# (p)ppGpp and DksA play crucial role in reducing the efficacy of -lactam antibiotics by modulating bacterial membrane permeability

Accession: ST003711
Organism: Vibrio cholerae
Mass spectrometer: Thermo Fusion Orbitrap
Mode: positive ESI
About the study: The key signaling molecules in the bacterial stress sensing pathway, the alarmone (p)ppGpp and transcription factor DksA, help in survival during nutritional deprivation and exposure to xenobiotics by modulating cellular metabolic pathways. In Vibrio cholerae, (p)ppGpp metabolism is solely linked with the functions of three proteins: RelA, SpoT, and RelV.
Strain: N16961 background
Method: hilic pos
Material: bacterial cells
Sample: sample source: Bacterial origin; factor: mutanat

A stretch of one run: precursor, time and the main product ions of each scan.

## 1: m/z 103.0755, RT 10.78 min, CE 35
strong (>30%): 82.3659

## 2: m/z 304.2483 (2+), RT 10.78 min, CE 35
strong (>30%): 69.0703 111.1174
medium (5-30%): 55.0545 55.1856 63.6913 74.6428 81.8877 89.0691 98.0252 112.8961 114.8938 130.6088 132.1756 156.4187 183.2040 199.1698 200.4085 236.2890 352.7605 594.6481

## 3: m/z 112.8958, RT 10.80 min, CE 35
strong (>30%): 58.2015 65.5813 70.9759

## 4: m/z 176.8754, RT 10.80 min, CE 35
strong (>30%): 176.8759
medium (5-30%): 78.0986 103.1419 137.8426

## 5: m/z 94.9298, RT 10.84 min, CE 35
strong (>30%): 54.0597 94.9297

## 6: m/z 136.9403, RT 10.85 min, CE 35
strong (>30%): 64.9746 81.0703 84.9505

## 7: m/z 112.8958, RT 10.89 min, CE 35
strong (>30%): 54.7932 58.6797 61.9108 66.3147 66.9736 76.3472 77.1785 85.3266 87.5232 90.5540 94.6955 99.3910 107.3665

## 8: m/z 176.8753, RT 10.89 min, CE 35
strong (>30%): 176.8761
medium (5-30%): 52.4273 59.7516 73.8261 100.5368 101.1949 102.4273 114.1586 121.1098 149.7646 164.2377

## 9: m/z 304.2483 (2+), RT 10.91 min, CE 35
strong (>30%): 69.0703 111.1173
medium (5-30%): 59.3660 86.4477 93.7282 98.7700 108.8184 112.8959 114.8935 125.0167 128.5773 131.5085 147.9179 149.9940 150.0010 151.2212 173.5358 199.1697 206.9542 375.3892

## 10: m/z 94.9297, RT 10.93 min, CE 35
strong (>30%): 66.6568 78.4826 80.1703 80.2266

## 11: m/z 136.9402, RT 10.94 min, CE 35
strong (>30%): 73.8798 81.0702 91.0892 112.0745

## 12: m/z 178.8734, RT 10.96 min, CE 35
strong (>30%): 50.5944 72.4792 73.8979 87.6131 103.9778 108.1918 122.2147 178.8739

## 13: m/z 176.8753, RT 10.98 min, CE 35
strong (>30%): 176.8759
medium (5-30%): 56.9563 73.0625 120.9606 167.0536

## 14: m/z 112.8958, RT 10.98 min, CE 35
strong (>30%): 86.8796 112.8961

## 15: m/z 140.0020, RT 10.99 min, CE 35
strong (>30%): 69.0338 90.0163 134.9132

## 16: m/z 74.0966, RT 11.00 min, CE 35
strong (>30%): 74.0968

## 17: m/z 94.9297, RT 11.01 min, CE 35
strong (>30%): 53.6520 54.4076 56.5969 71.4239 80.7519

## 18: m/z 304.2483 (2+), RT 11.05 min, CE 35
strong (>30%): 69.0703 111.1173
medium (5-30%): 57.9029 67.8964 72.2895 73.9247 81.4916 82.5726 93.1836 96.1085 98.9108 112.5873 112.8961 114.8935 193.9013 199.1700 222.1921 254.9459 265.6017 280.6417 323.2748 335.7495

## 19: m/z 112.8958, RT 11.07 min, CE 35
strong (>30%): 50.3498 51.4810 55.0827 55.2827 57.6275 75.4595 94.6253 101.5678 109.3050 110.3777

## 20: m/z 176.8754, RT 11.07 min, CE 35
strong (>30%): 173.5467 176.8761
medium (5-30%): 55.4486 55.6850 59.2537 59.3968 63.9671 70.5652 89.0806 105.2417

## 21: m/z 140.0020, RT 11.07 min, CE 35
strong (>30%): 69.0338 81.0003 96.6945 115.7123

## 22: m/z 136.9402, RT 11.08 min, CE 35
strong (>30%): 71.0666 81.0702 93.0285 93.9958

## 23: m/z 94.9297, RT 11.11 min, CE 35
strong (>30%): 55.0819 57.1267 88.1590

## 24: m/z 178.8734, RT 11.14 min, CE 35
strong (>30%): 52.9128 62.9813 81.9157 88.0221 130.8362 149.9921 149.9989

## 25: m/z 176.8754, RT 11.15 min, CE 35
strong (>30%): 176.8761
medium (5-30%): 50.2772 52.4266 61.8881 67.1261 80.1297 81.5714 95.3763

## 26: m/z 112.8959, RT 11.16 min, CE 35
strong (>30%): 68.9302 93.9417 112.8960

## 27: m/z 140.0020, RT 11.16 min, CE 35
strong (>30%): 67.9095 69.0337 74.4931 93.2345 122.6654

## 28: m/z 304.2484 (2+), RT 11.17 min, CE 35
strong (>30%): 69.0703 111.1173
medium (5-30%): 50.5988 53.9825 57.0289 58.2671 63.0020 72.7894 75.6294 112.8961 114.8932 166.0440 179.5913 199.1698 218.3832 236.1723 422.8135 526.8785

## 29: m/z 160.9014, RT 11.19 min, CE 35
strong (>30%): 66.0804 107.9491 152.0903 160.9019

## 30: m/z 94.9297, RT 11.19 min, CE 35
strong (>30%): 52.8676 58.0803 59.2283 66.2160 67.1143 75.3637 83.2844 85.5981 91.0854

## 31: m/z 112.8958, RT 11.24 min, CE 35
strong (>30%): 51.9330 83.1020 112.8962

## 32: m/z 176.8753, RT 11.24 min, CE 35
strong (>30%): 176.8756
medium (5-30%): 52.4690 64.2403 64.5322 69.3675 73.1413 83.5053 86.2387 87.5006 94.2260 96.9797 109.5529 117.8921 123.6852

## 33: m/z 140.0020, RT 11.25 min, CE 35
strong (>30%): 51.3230 65.3280 69.0337 107.6242 134.9978 135.7662

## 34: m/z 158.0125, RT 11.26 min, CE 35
strong (>30%): 58.0655
medium (5-30%): 140.1438

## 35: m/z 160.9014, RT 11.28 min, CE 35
strong (>30%): 51.2971 53.7641 53.9045 72.2344 74.4395 84.6388 113.1766 116.5961 160.9019

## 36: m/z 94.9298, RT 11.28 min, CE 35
strong (>30%): 50.0623 52.1838 54.8297 57.1045 60.7706 61.1095 62.4042 76.6350

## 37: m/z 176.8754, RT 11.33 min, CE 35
strong (>30%): 176.8759
medium (5-30%): 102.6821 120.3551 128.3666 161.0703

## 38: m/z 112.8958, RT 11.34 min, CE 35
strong (>30%): 79.9350 84.9441 112.8961

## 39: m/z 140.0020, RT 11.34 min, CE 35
strong (>30%): 57.0373 59.9432 69.0338 78.9259 88.0435 124.1375 132.9464

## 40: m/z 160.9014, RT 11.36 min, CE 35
strong (>30%): 59.6320 61.2764 71.8819 111.0505

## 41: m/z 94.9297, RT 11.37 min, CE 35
strong (>30%): 66.0927 76.8954 80.8781 81.0635

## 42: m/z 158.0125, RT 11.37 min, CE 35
strong (>30%): 58.0656
medium (5-30%): 57.0762 100.0845 117.9816

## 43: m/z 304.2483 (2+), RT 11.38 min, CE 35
strong (>30%): 69.0703 111.1174
medium (5-30%): 50.3742 58.5421 63.0285 81.1646 108.0080 112.8960 114.1363 114.8936 117.3082 121.0502 151.7970 199.1701 279.2463 349.5428 386.8680 492.1550 544.2287 604.6483 608.0645

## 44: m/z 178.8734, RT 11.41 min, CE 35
strong (>30%): 54.0426 88.0219 162.1800 178.8740

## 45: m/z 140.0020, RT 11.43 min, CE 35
strong (>30%): 50.8657 54.2250 57.5055 69.0338 92.0268 133.4772

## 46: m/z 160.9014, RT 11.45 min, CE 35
strong (>30%): 67.0018 79.9679 85.9661 138.1743 160.9025

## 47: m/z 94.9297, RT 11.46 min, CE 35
strong (>30%): 50.6921 52.6215 53.0509 55.3605 66.8457 68.0341 69.4325 93.3205

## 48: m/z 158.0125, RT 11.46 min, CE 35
strong (>30%): 58.0655
medium (5-30%): 77.8808 100.9762

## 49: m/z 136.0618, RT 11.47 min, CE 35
strong (>30%): 136.0623
medium (5-30%): 73.0445

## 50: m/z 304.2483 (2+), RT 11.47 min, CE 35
strong (>30%): 69.0703 111.1173
medium (5-30%): 54.6175 55.2479 61.5863 94.9300 106.3767 112.8960 114.8933 124.8541 183.0773 199.1697 241.2598 243.0488 294.0009 309.0305 350.2670 461.2731 489.9646 582.0004

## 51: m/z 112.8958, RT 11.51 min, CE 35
strong (>30%): 62.9748 93.9678 97.0133 112.8961

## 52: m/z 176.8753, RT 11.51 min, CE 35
strong (>30%): 173.5355 176.8759
medium (5-30%): 52.6091 57.0338 82.2026 112.0170 115.4100 123.7703 131.6504 141.7899 154.6606 165.2422

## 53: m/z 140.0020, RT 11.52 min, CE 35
strong (>30%): 55.9160 55.9216 57.9939 69.0337 81.9953 110.0810

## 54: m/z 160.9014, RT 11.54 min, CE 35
strong (>30%): 89.0590 106.0746 117.8938 160.9017

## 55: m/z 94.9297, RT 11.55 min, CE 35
strong (>30%): 50.9747 52.3417 60.6442 61.4135 63.6279 64.4911 69.0517 76.2399 86.4765

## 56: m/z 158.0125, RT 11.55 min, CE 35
strong (>30%): 58.0654
medium (5-30%): 98.9755 119.8771

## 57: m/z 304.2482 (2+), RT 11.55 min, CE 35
strong (>30%): 69.0703 111.1174
medium (5-30%): 62.1280 64.9460 78.5951 79.7012 87.2310 101.2971 112.8962 114.0292 114.8937 116.1271 137.2974 152.0664 173.5357 179.6162 192.5661 199.1696 217.7900

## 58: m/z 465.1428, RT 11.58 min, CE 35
strong (>30%): 73.0471 91.0578 115.9616 146.8552 149.0453 176.8761 195.1691 227.0414 360.0294 361.0280 362.0274 407.7121 432.0893
medium (5-30%): 53.9838 71.9761 135.0493 146.9917 215.0141 400.0536

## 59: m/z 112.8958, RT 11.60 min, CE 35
strong (>30%): 78.6602 79.2684 83.0093 90.4834 101.5498 112.8963

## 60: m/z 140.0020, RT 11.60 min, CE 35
strong (>30%): 57.0498 68.0865 69.0338 71.0555 85.9353 96.0022 96.0776 118.9070

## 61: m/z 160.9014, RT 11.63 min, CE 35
strong (>30%): 70.0985 81.0424 95.9835 142.1639 160.9018

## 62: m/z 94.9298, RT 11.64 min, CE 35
strong (>30%): 51.1965 54.3389 55.0468 61.8055 68.0019 76.2751

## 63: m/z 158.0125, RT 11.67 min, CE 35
strong (>30%): 58.0654 69.8847 87.1197 93.0667
